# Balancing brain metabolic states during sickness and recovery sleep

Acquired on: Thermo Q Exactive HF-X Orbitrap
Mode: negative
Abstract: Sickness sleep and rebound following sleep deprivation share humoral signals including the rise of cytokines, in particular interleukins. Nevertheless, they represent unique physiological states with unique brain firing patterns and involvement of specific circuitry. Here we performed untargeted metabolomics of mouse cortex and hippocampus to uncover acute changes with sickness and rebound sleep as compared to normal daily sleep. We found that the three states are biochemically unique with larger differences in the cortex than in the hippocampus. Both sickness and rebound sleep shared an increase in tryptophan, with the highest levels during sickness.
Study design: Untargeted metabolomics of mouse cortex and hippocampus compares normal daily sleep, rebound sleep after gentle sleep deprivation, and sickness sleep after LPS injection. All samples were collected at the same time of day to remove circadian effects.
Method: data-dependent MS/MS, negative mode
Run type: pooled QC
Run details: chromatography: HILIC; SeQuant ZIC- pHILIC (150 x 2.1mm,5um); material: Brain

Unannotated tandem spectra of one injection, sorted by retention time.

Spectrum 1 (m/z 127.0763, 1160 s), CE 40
- vs >50%: 127.0762
- m 4-15%: 83.0498

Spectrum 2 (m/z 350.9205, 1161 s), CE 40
- vs >50%: 156.9460 174.9566
- s 15-50%: 78.9589 116.9284
- m 4-15%: 230.1579 230.1842 342.3055
- w <4%: 304.2794

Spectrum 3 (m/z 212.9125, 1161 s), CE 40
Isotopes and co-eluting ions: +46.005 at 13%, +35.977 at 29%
- vs >50%: 78.9590
- s 15-50%: 212.9127
- m 4-15%: 182.8539

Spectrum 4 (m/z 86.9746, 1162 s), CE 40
- vs >50%: 78.9590

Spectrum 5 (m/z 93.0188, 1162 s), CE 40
- vs >50%: 74.9907 76.9875
- s 15-50%: 65.0395 73.0115

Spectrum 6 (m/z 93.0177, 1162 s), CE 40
- vs >50%: 73.0115 74.9908 76.9875
- s 15-50%: 65.0396

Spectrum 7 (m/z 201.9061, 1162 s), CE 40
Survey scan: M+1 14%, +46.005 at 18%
- vs >50%: 116.9284
- w <4%: 99.9257

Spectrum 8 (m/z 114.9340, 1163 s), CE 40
- vs >50%: 114.9342
- s 15-50%: 97.9312
- m 4-15%: 71.0502
- w <4%: 71.0138

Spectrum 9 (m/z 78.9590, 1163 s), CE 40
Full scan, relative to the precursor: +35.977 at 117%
- vs >50%: 78.9590
- m 4-15%: 78.9188

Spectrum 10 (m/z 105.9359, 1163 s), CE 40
- vs >50%: 78.9590 105.9358
- s 15-50%: 59.9963
- m 4-15%: 63.0053 65.0142
- w <4%: 101.9723

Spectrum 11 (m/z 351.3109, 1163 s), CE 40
- vs >50%: 78.9590 116.9286 156.9462 174.9565
- s 15-50%: 62.9639 342.3069
- m 4-15%: 117.9278 166.8954 193.8858 211.2118 232.8476 304.2862

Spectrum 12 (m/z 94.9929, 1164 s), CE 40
- vs >50%: 76.9700
- m 4-15%: 94.9928
- w <4%: 78.9590

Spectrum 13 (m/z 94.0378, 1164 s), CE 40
- vs >50%: 94.0376
- s 15-50%: 76.9700
- m 4-15%: 66.0347
- w <4%: 58.0793 74.0108 75.9901 78.9586 78.9731

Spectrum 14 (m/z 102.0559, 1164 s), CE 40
- vs >50%: 61.9882 73.0293 102.0558
- m 4-15%: 77.9648

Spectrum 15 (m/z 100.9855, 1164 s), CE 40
- vs >50%: 56.9956 57.0342
- s 15-50%: 63.0724 75.8806

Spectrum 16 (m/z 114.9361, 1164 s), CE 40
- vs >50%: 114.9343
- s 15-50%: 97.9312
- m 4-15%: 71.0501
- w <4%: 71.0136

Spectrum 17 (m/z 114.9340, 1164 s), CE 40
- vs >50%: 114.9342
- s 15-50%: 97.9312
- m 4-15%: 71.0501
- w <4%: 71.0137

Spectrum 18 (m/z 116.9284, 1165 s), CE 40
- vs >50%: 100.9258

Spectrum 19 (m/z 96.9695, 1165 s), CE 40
- vs >50%: 78.9590
- s 15-50%: 78.9667 96.9693

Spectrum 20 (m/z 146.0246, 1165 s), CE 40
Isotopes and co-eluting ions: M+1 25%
- vs >50%: 146.0247
- s 15-50%: 61.9882
- m 4-15%: 102.0560
- w <4%: 82.8938

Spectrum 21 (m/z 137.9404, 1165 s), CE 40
- vs >50%: 108.0216
- m 4-15%: 111.9375 137.9407
- w <4%: 92.0267

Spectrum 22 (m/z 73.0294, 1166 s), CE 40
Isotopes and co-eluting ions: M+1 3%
- vs >50%: 73.0294
- w <4%: 72.0082 72.9930

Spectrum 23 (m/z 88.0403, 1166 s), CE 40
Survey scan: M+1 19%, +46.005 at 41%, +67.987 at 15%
- vs >50%: 88.0405
- m 4-15%: 61.5163 74.7320

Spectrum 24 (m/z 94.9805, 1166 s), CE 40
- vs >50%: 77.9695
- m 4-15%: 78.9591

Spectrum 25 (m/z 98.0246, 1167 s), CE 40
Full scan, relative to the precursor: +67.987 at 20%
- vs >50%: 98.0246
- w <4%: 60.8943

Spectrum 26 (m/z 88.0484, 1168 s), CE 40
- vs >50%: 88.0483
- m 4-15%: 59.5730 68.8523 84.3046

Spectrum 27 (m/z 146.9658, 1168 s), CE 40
- vs >50%: 61.9882

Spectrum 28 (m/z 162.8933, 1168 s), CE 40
- vs >50%: 162.8934
- s 15-50%: 116.9207
- m 4-15%: 61.9882 145.8906
- w <4%: 89.0426 121.0516 135.0450 147.0301

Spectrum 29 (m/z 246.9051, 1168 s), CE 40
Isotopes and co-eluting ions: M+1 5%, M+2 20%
- vs >50%: 246.9053
- m 4-15%: 78.9588
- w <4%: 236.2749

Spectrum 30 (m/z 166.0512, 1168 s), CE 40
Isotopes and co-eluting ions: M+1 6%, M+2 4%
- vs >50%: 79.9572 166.0540
- m 4-15%: 68.9956
- w <4%: 80.9651 136.0527 150.0095
